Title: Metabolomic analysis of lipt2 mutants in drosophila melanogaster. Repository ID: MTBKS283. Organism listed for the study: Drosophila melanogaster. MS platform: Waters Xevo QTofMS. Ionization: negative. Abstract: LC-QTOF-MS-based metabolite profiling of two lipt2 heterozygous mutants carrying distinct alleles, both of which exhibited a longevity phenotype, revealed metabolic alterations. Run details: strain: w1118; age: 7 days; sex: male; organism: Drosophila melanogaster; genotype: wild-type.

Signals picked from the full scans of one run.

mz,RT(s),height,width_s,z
156.104,806,7.1e0,6,-
240.969,806,2.0e0,5,-
102.957,807,1.0e1,22,-
104.959,807,3.0e0,7,-
202.984,808,6.1e0,4,-
178.093,808,3.0e0,4,-
116.976,808,6.1e0,5,-
144.974,809,7.1e0,9,-
99.043,810,3.0e0,5,-
125.042,811,8.8e0,16,-
157.087,811,7.1e0,8,-
72.938,811,2.0e0,5,-
177.094,813,8.9e0,3,-
209.007,814,6.1e0,9,-
99.005,814,3.0e0,5,-
274.164,814,3.0e0,4,-
89.022,815,1.2e1,6,-
87.045,815,5.0e0,15,-
217.001,815,1.3e1,9,-
143.107,816,1.2e1,5,-
115.073,816,4.1e0,6,-
129.052,816,2.0e0,8,-
223.018,819,8.5e0,9,-
314.202,819,3.0e0,7,-
129.052,819,2.0e0,8,-
91.006,820,6.1e0,6,-
154.088,820,4.1e0,6,-
235.110,820,2.0e0,6,-
103.038,820,5.1e0,12,-
96.043,820,3.0e0,6,-
60.297,821,2.0e0,5,-
268.981,822,1.0e1,5,-
280.192,822,3.0e0,4,-
105.020,822,7.1e0,15,-
158.994,823,8.4e0,8,-
157.997,824,5.1e0,5,-
277.186,824,3.0e0,6,-
60.017,825,1.4e1,8,-
179.047,825,3.7e0,4,-
211.095,825,2.0e0,6,-
212.978,827,5.1e0,4,-
386.230,827,3.0e0,4,-
288.141,827,2.0e0,7,-
775.283,827,1.1e1,6,-
132.990,827,4.1e0,6,-
143.023,829,1.0e1,15,-
72.943,829,4.1e0,6,-
60.019,829,1.2e1,4,-
73.026,830,3.0e0,7,-
59.639,830,2.0e0,7,-
102.956,831,1.1e1,8,-
96.041,831,3.0e0,7,-
657.260,831,9.2e0,6,-
70.945,831,4.1e0,5,-
142.560,831,4.1e0,4,-
60.015,832,1.3e1,6,-
228.997,832,7.1e0,8,-
128.006,834,1.2e1,10,-
100.934,834,1.1e1,3,-
740.516,834,3.0e0,8,-
96.966,834,6.1e0,14,-
128.958,835,1.5e1,12,-
105.015,836,7.1e0,5,-
305.030,836,4.1e0,7,-
116.966,837,7.2e0,6,-
158.993,837,4.1e0,6,-
104.953,837,4.1e0,10,-
291.012,837,3.0e0,6,-
280.137,838,7.1e0,8,-
229.162,838,5.1e0,7,-
99.047,838,2.0e0,6,-
113.984,838,4.6e0,5,-
120.039,839,6.1e0,11,-
298.215,840,1.0e1,6,-
91.001,840,9.1e0,13,-
60.019,841,8.1e0,6,-
344.234,841,5.5e0,6,-
129.003,841,4.1e0,7,-
101.020,841,4.1e0,8,-
407.223,843,1.0e1,8,-
228.161,843,6.1e0,5,-
141.903,843,4.1e0,4,-
99.010,843,4.1e0,6,-
351.202,843,7.0e0,6,-
143.105,844,8.1e0,9,-
563.350,844,8.1e0,3,-
180.976,844,3.0e0,7,-
337.284,845,9.1e0,6,-
158.325,845,2.0e0,6,-
293.180,845,8.1e0,4,-
301.206,845,5.1e0,5,-
131.941,846,1.1e1,4,-
111.079,846,3.0e0,8,-
179.057,847,5.1e0,6,-
72.944,847,4.1e0,5,-
184.106,847,4.1e0,4,-
215.160,848,9.1e0,7,-
103.043,848,8.1e0,4,-
87.044,848,4.8e0,8,-
241.180,848,1.5e1,6,-
168.987,848,1.1e1,4,-
141.230,848,6.1e0,10,-
70.948,848,4.1e0,8,-
193.080,849,6.1e0,5,-
61.986,849,3.0e0,6,-
105.017,850,4.1e0,8,-
223.027,850,8.1e0,4,-
98.946,850,4.1e0,14,-
155.076,851,1.0e1,11,-
125.042,851,9.9e0,8,-
629.095,852,1.5e1,6,-
101.934,854,8.1e0,7,-
312.234,855,1.3e1,6,-
105.019,855,5.1e0,4,-
116.927,857,8.0e0,4,-
72.943,857,5.6e0,6,-
61.989,857,8.1e0,13,-
61.018,857,5.1e0,8,-
114.055,859,5.1e0,4,-
339.225,859,1.2e1,5,-
311.213,859,1.1e1,4,-
323.221,862,1.5e1,6,-
91.002,862,1.3e1,4,-
489.332,862,7.7e0,5,-
60.016,863,1.4e1,13,-
446.220,864,1.2e1,6,-
277.187,866,9.1e0,6,-
357.453,866,5.1e0,6,-
255.237,869,1.5e1,4,-
116.928,869,8.1e0,4,-
694.420,869,6.1e0,4,-
434.286,869,4.6e0,5,-
161.913,870,1.0e1,10,-
61.986,870,7.1e0,6,-
157.085,870,5.7e0,12,-
231.868,871,8.1e0,7,-
574.328,871,6.1e0,4,-
105.020,873,9.1e0,4,-
87.041,873,7.8e0,3,-
156.993,873,1.5e1,8,-
356.248,874,1.5e1,10,-
328.215,875,1.2e1,4,-
750.506,875,6.1e0,3,-
198.856,876,6.1e0,6,-
115.920,878,7.1e0,6,-
60.016,879,1.0e1,12,-
657.438,880,3.0e0,6,-
408.269,880,1.0e1,6,-
156.991,880,9.5e0,6,-
379.274,883,4.8e0,4,-
342.236,884,1.1e1,8,-
405.309,884,9.9e0,4,-
70.945,885,4.1e0,6,-
82.946,885,3.0e0,7,-
597.350,886,5.3e0,4,-
121.029,886,5.1e0,5,-
99.007,889,6.1e0,7,-
200.172,890,1.4e1,9,-
143.104,890,7.0e0,6,-
198.865,891,1.2e1,4,-
232.867,892,1.1e1,4,-
156.998,892,7.1e0,6,-
307.226,895,1.3e1,9,-
498.308,895,8.5e0,5,-
125.041,895,8.1e0,10,-
393.279,895,5.8e0,8,-
522.319,896,1.2e1,5,-
115.076,897,4.1e0,5,-
493.373,897,1.5e1,6,-
397.330,898,1.0e1,6,-
126.934,898,6.1e0,8,-
115.915,899,5.1e0,4,-
128.002,899,7.5e0,8,-
142.023,900,1.3e1,10,-
60.022,900,7.0e0,8,-
449.310,901,1.0e1,5,-
143.106,902,6.1e0,7,-
227.198,904,1.5e1,4,-
128.000,904,5.1e0,6,-
105.017,905,1.3e1,6,-
91.004,906,1.6e1,22,-
125.043,907,7.9e0,4,-
814.491,908,1.0e1,4,-
111.031,909,7.1e0,10,-
126.935,910,1.4e1,6,-
116.924,910,1.4e1,4,-
61.987,911,1.3e1,5,-
132.222,911,6.1e0,4,-
182.988,912,1.2e1,8,-
579.379,912,9.3e0,6,-
60.016,913,1.1e1,8,-
197.006,913,1.5e1,16,-
101.025,914,7.0e0,8,-
82.945,914,4.6e0,8,-
87.046,914,4.1e0,8,-
143.025,915,1.2e1,4,-
311.299,915,6.1e0,6,-
762.509,915,8.5e0,5,-
323.217,915,7.1e0,8,-
114.988,915,6.1e0,13,-
